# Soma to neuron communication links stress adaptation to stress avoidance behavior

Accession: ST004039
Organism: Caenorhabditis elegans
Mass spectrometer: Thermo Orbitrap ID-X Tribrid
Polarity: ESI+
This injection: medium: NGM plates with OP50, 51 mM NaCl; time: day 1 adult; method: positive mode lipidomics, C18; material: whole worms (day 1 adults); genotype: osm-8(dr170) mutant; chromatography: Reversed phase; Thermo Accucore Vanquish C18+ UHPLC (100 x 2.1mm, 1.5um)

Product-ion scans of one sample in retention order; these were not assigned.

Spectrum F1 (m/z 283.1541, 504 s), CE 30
113.0586 : 100
63.3695 : 95
114.6073 : 92
109.0642 : 91
99.8229 : 83
78.8361 : 81
59.5570 : 77
59.2997 : 76

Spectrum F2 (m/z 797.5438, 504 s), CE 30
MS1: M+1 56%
184.0739 : 100
625.5251 : 83
267.7769 : 78
161.0205 : 74
502.9818 : 73
482.2992 : 69

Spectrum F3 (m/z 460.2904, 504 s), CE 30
159.0654 : 100
88.1120 : 85
119.0850 : 64
383.3176 : 49
102.1276 : 44
115.0751 : 32
131.0675 : 26

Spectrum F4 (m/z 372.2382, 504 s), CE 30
88.1122 : 100
102.1278 : 37
207.9880 : 31
271.9027 : 28

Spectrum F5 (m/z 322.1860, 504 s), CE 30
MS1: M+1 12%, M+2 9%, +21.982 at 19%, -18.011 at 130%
93.3518 : 100
122.9047 : 86
69.9735 : 85
89.6605 : 84

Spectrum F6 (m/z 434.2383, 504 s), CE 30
88.1120 : 100
74.0964 : 57
127.0749 : 45
127.9242 : 41

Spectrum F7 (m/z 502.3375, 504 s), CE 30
88.1122 : 100
235.0484 : 44
104.9020 : 37
60.0305 : 34
61.0683 : 33

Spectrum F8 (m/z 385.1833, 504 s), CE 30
88.1118 : 100
109.0648 : 90
250.9083 : 56
59.0605 : 55
126.0769 : 50

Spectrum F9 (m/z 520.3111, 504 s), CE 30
88.1119 : 100
455.8834 : 60
101.0601 : 57
257.8240 : 54
295.2318 : 52
139.8329 : 51
121.8351 : 47
151.9061 : 46
123.0811 : 46

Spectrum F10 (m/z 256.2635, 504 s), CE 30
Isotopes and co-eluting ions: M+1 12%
256.2628 : 100
194.0089 : 18
178.6655 : 16
116.4135 : 16
122.4672 : 16

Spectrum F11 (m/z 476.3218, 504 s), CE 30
88.1126 : 100
74.0965 : 75
77.0041 : 45
137.8920 : 45

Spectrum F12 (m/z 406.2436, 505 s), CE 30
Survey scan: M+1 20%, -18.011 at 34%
88.1119 : 100
97.0646 : 57
382.1624 : 55
325.3873 : 50
70.8838 : 50

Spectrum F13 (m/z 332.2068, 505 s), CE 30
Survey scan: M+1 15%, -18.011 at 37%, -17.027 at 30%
169.0857 : 100
88.1119 : 73
158.8294 : 60
200.1888 : 58
156.9425 : 54

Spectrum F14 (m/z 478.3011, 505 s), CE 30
88.1119 : 100
322.2748 : 14
157.9622 : 13
380.1151 : 13
412.3069 : 12

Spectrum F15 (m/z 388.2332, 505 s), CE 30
88.1120 : 100
59.0605 : 19
109.1012 : 16
89.0206 : 16

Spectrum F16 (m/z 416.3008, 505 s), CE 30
88.1123 : 100
88.7033 : 28
53.5514 : 25
59.0602 : 25
83.2670 : 24
116.7959 : 21

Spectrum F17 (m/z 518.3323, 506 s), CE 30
88.1119 : 100
59.0605 : 85
174.0921 : 66
140.9994 : 65
97.0647 : 65

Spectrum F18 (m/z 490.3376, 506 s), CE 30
88.1120 : 100
59.0605 : 42
114.8989 : 29
187.1521 : 27
119.8420 : 26

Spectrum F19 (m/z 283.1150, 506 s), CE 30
104.9925 : 100
254.7125 : 84
100.8846 : 61

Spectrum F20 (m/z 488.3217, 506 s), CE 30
88.1120 : 100
102.1272 : 27
418.9570 : 25
68.9050 : 24

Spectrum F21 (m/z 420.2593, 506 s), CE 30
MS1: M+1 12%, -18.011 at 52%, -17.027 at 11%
112.7724 : 100
256.5248 : 100
60.7363 : 99
145.7122 : 94
306.0348 : 94

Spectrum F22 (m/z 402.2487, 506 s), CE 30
88.1118 : 100
102.1278 : 70
59.0603 : 39
99.8770 : 38
106.9943 : 37

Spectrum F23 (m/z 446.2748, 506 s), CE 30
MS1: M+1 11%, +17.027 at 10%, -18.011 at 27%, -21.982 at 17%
88.1120 : 100
102.1279 : 43
149.0234 : 36
53.7313 : 34
243.6470 : 31
143.5260 : 29

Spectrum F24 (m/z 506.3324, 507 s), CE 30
88.1119 : 100
64.0741 : 40
175.1715 : 32
90.3195 : 32
137.5391 : 31
58.5219 : 28
65.6720 : 28

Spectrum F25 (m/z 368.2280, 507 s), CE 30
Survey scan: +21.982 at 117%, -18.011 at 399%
315.7051 : 100
77.5907 : 89
223.2035 : 87
52.9927 : 85
97.5241 : 85

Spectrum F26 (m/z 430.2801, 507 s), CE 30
88.1119 : 100
102.1279 : 35
59.0605 : 29
277.3128 : 27

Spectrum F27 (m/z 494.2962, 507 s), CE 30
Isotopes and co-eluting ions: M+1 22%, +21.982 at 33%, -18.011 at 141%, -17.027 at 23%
359.9877 : 100
64.7381 : 87
73.6365 : 87
55.1890 : 84

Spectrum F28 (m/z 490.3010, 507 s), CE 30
88.1120 : 100
59.0603 : 57
139.4324 : 33

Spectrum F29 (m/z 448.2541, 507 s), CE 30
88.1118 : 100
149.0226 : 80
86.2920 : 17
144.4999 : 15
200.7162 : 15
59.0602 : 15
56.0903 : 14

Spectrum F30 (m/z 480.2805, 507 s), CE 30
380.3898 : 100
62.0601 : 96
88.1120 : 52
184.1699 : 36
269.8830 : 33
451.7267 : 29
220.1055 : 27

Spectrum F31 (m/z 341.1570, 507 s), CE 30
55.7636 : 100
50.1215 : 100
299.8610 : 99
181.0372 : 98
209.0767 : 96
70.1296 : 92
94.2228 : 87

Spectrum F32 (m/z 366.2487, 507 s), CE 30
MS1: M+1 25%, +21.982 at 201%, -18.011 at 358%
121.1008 : 100
77.0993 : 98
225.0689 : 86
82.9876 : 79

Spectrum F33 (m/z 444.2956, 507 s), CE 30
88.1122 : 100
59.0602 : 75
433.3518 : 64
102.1274 : 63

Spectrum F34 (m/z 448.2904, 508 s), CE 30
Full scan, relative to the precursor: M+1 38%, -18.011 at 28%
88.1120 : 100
149.0237 : 91
59.0601 : 23
56.9940 : 21

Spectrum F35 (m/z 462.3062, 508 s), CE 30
88.1119 : 100
102.1280 : 91
63.9719 : 55
97.0645 : 54
99.0447 : 54
75.9920 : 51
59.0603 : 50

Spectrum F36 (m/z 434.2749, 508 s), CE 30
88.1121 : 100
59.0606 : 61
65.0485 : 37
141.0612 : 35
230.2009 : 32
191.7765 : 31

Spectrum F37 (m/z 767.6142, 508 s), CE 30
184.0732 : 100
146.1174 : 36
767.6144 : 32
185.0770 : 14
340.3201 : 14
123.1172 : 6
98.0324 : 3
187.8955 : 3

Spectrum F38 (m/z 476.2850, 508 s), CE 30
88.1119 : 100
364.1764 : 70
123.0804 : 67
59.0605 : 67
87.0680 : 64
336.8203 : 61

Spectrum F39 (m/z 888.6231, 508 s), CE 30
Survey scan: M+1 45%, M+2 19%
184.0732 : 100
119.0856 : 7
830.5643 : 5
783.1484 : 4
474.1881 : 4
283.3156 : 3
735.1854 : 3

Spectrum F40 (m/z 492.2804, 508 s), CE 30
102.1272 : 100
149.0234 : 97
88.1114 : 56
59.0601 : 56
74.0962 : 54
159.8396 : 49
154.9972 : 38

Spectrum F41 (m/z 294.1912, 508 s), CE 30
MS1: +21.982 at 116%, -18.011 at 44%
75.5274 : 100
129.8204 : 95
85.8034 : 92
79.7232 : 88
64.4452 : 86
195.4072 : 83
62.4188 : 82

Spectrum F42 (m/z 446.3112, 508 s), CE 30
88.1123 : 100
149.0235 : 81
59.0602 : 40
66.0278 : 33
204.8279 : 32
292.7849 : 28
138.9376 : 27
85.1010 : 26

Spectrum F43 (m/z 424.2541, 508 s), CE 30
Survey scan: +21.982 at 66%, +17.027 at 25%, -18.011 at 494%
328.0213 : 100
110.0686 : 92
99.0870 : 84
54.0379 : 77

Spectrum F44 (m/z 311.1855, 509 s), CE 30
123.0800 : 100
270.0155 : 93
98.2402 : 91
53.2266 : 87
69.2941 : 86
162.3089 : 80

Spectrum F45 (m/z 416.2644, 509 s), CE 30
88.1119 : 100
328.3514 : 44
163.0301 : 41
343.7760 : 39
134.8394 : 31

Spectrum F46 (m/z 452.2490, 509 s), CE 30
239.1478 : 100
361.3792 : 74
106.8502 : 71
53.0138 : 71
89.8807 : 68

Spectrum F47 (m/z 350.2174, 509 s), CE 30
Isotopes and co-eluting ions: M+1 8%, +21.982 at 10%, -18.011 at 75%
95.8043 : 100
70.6371 : 94
199.9431 : 87
53.8462 : 85

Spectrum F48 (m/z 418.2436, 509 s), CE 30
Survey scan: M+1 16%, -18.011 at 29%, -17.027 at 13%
88.1124 : 100
317.7834 : 90
128.8323 : 88
129.0675 : 77
138.0182 : 76

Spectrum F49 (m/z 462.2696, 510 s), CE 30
88.1119 : 100
198.3815 : 48
102.1275 : 43
453.0863 : 39
61.4455 : 39
69.1315 : 34
159.3666 : 34
74.4321 : 33

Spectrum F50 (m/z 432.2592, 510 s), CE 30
88.1119 : 100
51.4048 : 26
136.1650 : 25
215.1877 : 22

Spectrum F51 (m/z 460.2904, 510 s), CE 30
159.0653 : 100
383.3147 : 76
88.1118 : 69
59.0604 : 46
119.0861 : 35
332.7110 : 31
402.2632 : 31
96.0630 : 29

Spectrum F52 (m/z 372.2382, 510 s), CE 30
88.1119 : 100
71.9174 : 36
90.9582 : 30
322.9232 : 30
268.2629 : 29
186.8428 : 28

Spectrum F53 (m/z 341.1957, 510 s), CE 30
97.0646 : 100
235.8427 : 76
200.9812 : 69
321.3815 : 60
328.0102 : 60

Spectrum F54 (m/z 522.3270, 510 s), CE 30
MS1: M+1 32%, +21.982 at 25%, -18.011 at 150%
88.1119 : 100
383.4142 : 65
359.1610 : 55
501.1926 : 53
364.0328 : 52

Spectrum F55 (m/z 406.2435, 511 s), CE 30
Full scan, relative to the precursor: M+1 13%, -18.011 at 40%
88.1121 : 100
59.0603 : 89
196.8602 : 68
326.9159 : 64

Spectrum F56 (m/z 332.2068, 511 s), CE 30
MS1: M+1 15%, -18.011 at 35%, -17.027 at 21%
88.1123 : 100
78.1218 : 74
169.0869 : 67
140.8183 : 66
58.2132 : 64
54.7881 : 64
101.6928 : 59

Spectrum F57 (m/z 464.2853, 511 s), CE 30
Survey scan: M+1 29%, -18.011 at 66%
74.0967 : 100
59.6815 : 43
88.1121 : 42
124.8226 : 39
87.9505 : 39
75.7456 : 38
151.5711 : 38
55.2248 : 38

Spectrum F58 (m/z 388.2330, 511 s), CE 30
88.1119 : 100
247.2592 : 15
295.0823 : 14
183.1098 : 13

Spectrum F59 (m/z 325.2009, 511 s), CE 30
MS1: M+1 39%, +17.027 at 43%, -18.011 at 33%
123.0802 : 100
213.1641 : 77
106.0648 : 74
190.8230 : 69
271.3325 : 67

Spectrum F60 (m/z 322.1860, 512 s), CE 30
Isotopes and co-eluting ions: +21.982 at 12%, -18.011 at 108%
115.0759 : 100
99.0814 : 79
218.0930 : 77
73.0085 : 76

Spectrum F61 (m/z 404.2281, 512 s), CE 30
88.1121 : 100
97.0645 : 45
99.9888 : 39
72.0101 : 36
150.0774 : 34

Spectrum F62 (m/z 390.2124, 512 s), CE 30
149.0234 : 100
88.1120 : 22
71.0855 : 11
123.1176 : 9

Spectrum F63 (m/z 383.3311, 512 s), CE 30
383.3332 : 100
75.9819 : 24
72.0924 : 20
183.0600 : 19

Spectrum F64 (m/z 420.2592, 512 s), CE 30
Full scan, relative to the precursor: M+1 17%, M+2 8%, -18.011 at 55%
59.0603 : 100
115.0741 : 97
97.0653 : 95
88.1125 : 88
65.9343 : 79

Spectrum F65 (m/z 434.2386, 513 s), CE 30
88.1123 : 100
59.0604 : 74
272.0109 : 41
300.7369 : 36

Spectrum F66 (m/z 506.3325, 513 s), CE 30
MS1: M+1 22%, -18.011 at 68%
88.1121 : 100
99.0443 : 45
160.6632 : 37
327.4070 : 33
116.3468 : 31

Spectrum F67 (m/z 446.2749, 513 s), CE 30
88.1121 : 100
102.1276 : 40
170.9180 : 27
59.0604 : 25

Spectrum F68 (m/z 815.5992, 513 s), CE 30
184.0733 : 100
632.4729 : 82
146.9813 : 50
86.0965 : 26
756.4665 : 23
631.4700 : 14
626.5190 : 10
610.4981 : 10
327.3881 : 9
662.1817 : 8

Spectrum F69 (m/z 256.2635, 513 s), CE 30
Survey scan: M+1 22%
256.2629 : 100
232.7324 : 13
113.7481 : 13
59.8028 : 12

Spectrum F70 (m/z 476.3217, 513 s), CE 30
59.0604 : 100
124.9927 : 58
113.0606 : 43
336.7546 : 42
97.0645 : 42
306.7661 : 39
207.9742 : 38

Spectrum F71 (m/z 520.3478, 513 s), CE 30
88.1120 : 100
59.0607 : 61
194.8312 : 61
317.1151 : 58
97.0862 : 54

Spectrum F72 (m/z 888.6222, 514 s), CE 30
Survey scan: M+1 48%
184.0734 : 100
119.0851 : 28
429.2522 : 16
403.3914 : 6
456.2687 : 6
171.1066 : 6
184.9779 : 5

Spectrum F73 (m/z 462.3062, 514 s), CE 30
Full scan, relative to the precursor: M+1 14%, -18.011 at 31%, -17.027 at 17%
88.1121 : 100
85.2958 : 44
68.1053 : 41
97.4390 : 39
155.6801 : 35
136.7887 : 34
167.3223 : 31
57.9449 : 30
50.6125 : 30
174.8382 : 30

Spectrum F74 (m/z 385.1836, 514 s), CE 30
88.1120 : 100
97.0650 : 90
107.0243 : 42

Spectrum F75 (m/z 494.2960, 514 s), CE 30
66.3429 : 100
127.2732 : 99
62.5053 : 94
87.1247 : 88

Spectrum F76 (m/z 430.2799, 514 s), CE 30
88.1123 : 100
93.8351 : 27
51.3501 : 25

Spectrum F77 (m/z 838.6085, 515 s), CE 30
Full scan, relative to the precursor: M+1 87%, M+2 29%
184.0731 : 100
286.3548 : 4
139.0673 : 4
131.5405 : 4

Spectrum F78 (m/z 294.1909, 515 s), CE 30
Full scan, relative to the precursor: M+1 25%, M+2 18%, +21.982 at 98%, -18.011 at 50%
95.5458 : 100
81.8275 : 79
105.3331 : 78
117.3782 : 78
221.1169 : 75
120.9312 : 75
67.6089 : 74
128.0715 : 70
192.4389 : 70

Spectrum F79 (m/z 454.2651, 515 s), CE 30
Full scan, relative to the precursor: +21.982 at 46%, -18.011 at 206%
120.2762 : 100
90.7973 : 96
403.7290 : 95

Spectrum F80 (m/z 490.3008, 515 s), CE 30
88.1121 : 100
271.6867 : 28
220.7487 : 27
333.6136 : 26
188.5371 : 26
229.2437 : 25

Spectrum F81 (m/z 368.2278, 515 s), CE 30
94.1231 : 100
172.4847 : 90
125.2402 : 88

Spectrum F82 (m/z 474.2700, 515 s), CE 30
88.1120 : 100
59.0604 : 49
102.1278 : 43
314.8286 : 35
94.8960 : 33
108.1350 : 30

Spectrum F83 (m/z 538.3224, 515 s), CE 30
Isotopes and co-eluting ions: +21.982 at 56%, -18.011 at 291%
429.5580 : 100
59.0604 : 94
71.3529 : 93
465.6734 : 93
63.4921 : 88
90.5422 : 85
87.5985 : 85
156.2372 : 83
62.4010 : 81
66.6307 : 79

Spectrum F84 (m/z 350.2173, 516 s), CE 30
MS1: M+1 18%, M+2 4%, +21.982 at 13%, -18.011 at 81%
123.0794 : 100
210.9493 : 99
224.0454 : 96
77.0989 : 88

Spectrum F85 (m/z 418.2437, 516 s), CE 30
88.1117 : 100
74.0962 : 79
281.8265 : 46
146.8699 : 44

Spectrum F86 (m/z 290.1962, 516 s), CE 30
169.0863 : 100
139.1116 : 31
63.7944 : 29
73.2963 : 29
105.3781 : 27

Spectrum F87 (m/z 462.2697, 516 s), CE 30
88.1119 : 100
102.1275 : 66
99.0442 : 51
59.0601 : 48
123.0800 : 36

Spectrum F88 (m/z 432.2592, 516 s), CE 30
88.1120 : 100
52.2446 : 24
264.3282 : 22
82.9253 : 21

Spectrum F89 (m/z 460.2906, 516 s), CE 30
119.0855 : 100
159.0660 : 82
88.1120 : 50
383.3163 : 35
59.0604 : 32
325.1581 : 28
85.0108 : 26

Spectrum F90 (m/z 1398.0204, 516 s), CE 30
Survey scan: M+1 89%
184.0733 : 100
148.5517 : 29
555.4562 : 27
1171.8578 : 26
157.7513 : 25
156.3212 : 22

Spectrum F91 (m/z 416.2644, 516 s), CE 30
88.1122 : 100
202.0437 : 33
184.7794 : 31
131.8885 : 31
213.8560 : 30
185.0597 : 29

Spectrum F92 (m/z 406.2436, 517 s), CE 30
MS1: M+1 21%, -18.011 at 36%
88.1120 : 100
73.7752 : 57
61.1783 : 53

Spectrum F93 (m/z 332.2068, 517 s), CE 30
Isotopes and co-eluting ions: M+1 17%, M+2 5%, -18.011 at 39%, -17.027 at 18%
169.0857 : 100
88.1119 : 74
277.8655 : 49
123.1176 : 47
213.9805 : 42

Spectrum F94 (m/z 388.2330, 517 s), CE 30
88.1120 : 100
159.1759 : 18
90.9707 : 17
360.6893 : 16

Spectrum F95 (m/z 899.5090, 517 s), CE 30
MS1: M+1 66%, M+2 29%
184.0736 : 100
281.8241 : 78
164.6005 : 76
162.3188 : 65
195.0381 : 64

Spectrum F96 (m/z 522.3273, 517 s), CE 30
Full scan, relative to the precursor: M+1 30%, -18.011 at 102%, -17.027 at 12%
88.1127 : 100
497.8710 : 64
353.0909 : 60
315.2680 : 57

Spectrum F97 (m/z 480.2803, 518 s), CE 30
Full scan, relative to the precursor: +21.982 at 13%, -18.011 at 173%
88.1120 : 100
59.9875 : 49
96.9817 : 49
136.9521 : 47
58.9038 : 45

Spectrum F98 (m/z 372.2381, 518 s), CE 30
88.1121 : 100
102.1279 : 39
155.9941 : 30
63.8972 : 29
114.9277 : 28

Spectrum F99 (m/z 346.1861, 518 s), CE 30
144.8580 : 100
56.9082 : 99
95.0775 : 91
213.2574 : 86
95.0496 : 84

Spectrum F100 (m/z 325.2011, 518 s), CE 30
169.0866 : 100
240.1145 : 95
90.8845 : 93

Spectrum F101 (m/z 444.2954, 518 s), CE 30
88.1121 : 100
110.8523 : 33
251.8374 : 33
70.0171 : 31
341.0291 : 31

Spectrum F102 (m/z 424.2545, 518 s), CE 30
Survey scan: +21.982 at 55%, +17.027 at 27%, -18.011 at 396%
127.2594 : 100
239.1499 : 98
62.7440 : 95

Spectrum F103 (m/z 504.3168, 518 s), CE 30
88.1121 : 100
394.8073 : 42
318.1298 : 39
117.9882 : 35
123.8454 : 32
201.0041 : 29

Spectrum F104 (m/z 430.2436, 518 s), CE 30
88.1121 : 100
341.2793 : 39
102.1284 : 37
187.0940 : 32
291.8362 : 29

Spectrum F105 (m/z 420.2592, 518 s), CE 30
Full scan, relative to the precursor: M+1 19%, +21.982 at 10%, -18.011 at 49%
97.0646 : 100
59.0605 : 93
88.1121 : 88
221.0424 : 76
85.1011 : 71

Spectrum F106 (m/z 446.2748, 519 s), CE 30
88.1119 : 100
147.2249 : 33
102.1271 : 30
115.2269 : 30
110.8482 : 29
257.5499 : 28

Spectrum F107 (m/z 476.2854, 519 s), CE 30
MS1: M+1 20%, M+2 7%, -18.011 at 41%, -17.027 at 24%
88.1119 : 100
66.6747 : 77
83.0528 : 67
441.9081 : 65

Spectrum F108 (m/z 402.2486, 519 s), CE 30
88.1122 : 100
102.1272 : 79
56.9249 : 34
84.0024 : 31
50.9592 : 29

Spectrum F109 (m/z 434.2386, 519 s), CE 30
88.1122 : 100
59.0605 : 72
331.7880 : 36
179.2294 : 34

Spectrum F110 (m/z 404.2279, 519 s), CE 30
88.1122 : 100
105.7486 : 34
85.4715 : 29
227.0435 : 28
227.1216 : 28
52.4957 : 27
60.3928 : 27

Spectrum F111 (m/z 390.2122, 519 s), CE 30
149.0234 : 100
88.1119 : 20
167.0346 : 11
71.0852 : 9

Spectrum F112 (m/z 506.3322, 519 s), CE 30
88.1120 : 100
58.0120 : 23
73.0025 : 22
330.9044 : 21

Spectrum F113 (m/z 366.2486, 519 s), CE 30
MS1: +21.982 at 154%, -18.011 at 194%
331.9814 : 100
123.9047 : 97
81.9795 : 95
147.0040 : 88

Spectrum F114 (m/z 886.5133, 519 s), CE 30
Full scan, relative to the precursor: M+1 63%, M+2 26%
119.0853 : 100
429.2508 : 39
428.2552 : 26
120.0886 : 24
427.2524 : 20
184.0737 : 11
133.0644 : 8
135.0810 : 7
863.3417 : 5
111.0441 : 5

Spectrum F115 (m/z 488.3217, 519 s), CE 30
88.1121 : 100
241.8374 : 27
484.4605 : 27
367.3811 : 25
241.8048 : 24
97.0654 : 23
82.9017 : 21

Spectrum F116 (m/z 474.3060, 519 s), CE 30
88.1123 : 100
59.0603 : 72
270.4379 : 40
185.3622 : 37
98.0537 : 36
98.2623 : 36
74.2655 : 33

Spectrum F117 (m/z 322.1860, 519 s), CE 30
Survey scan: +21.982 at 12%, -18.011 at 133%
243.2982 : 100
99.0444 : 97
272.9088 : 91
54.9590 : 85

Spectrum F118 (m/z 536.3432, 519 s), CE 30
88.1122 : 100
123.0810 : 86
222.3774 : 68
77.0892 : 66
94.7707 : 64
91.6094 : 62
